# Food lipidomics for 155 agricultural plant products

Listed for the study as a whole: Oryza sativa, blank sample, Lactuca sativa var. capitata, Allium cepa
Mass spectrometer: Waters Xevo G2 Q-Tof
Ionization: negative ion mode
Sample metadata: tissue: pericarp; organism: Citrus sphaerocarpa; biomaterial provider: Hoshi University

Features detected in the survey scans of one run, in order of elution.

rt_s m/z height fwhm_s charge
257 173.005 2.5e2 5 -
257 698.494 1.7e2 7 -
257 1586.145 1.7e2 8 1
258 1007.532 3.2e2 2 -
258 115.000 1.4e2 5 -
258 964.636 5.7e2 4 -
258 1498.088 5.2e2 9 -
258 887.664 4.6e2 6 -
258 902.645 4.1e2 4 -
258 841.576 3.7e2 3 -
258 896.556 2.7e2 7 -
258 942.544 2.6e2 5 -
260 846.572 4.8e2 5 -
260 795.539 1.8e2 5 -
260 159.978 1.4e2 12 -
260 133.012 3.5e2 11 -
260 871.566 3.3e2 2 -
260 953.611 2.6e2 3 -
260 187.941 2.2e2 6 -
260 903.631 2.9e2 3 -
260 182.842 2.0e2 3 -
260 989.655 3.6e2 1 -
260 880.554 3.1e2 4 -
260 1524.099 2.5e2 3 1
260 322.715 2.5e2 5 -
261 827.561 6.0e2 3 -
261 826.558 5.8e2 4 -
261 748.575 3.8e2 3 -
261 758.458 2.6e2 4 -
261 854.515 1.9e2 1 -
261 916.538 1.8e2 2 -
261 195.808 2.7e2 2 -
261 900.679 2.5e2 4 -
261 133.017 2.5e2 3 -
261 806.544 2.0e2 4 -
261 805.568 4.8e2 1 -
261 815.556 2.6e2 2 -
261 139.008 2.6e2 3 -
261 173.009 2.2e2 3 -
261 890.617 1.9e2 2 -
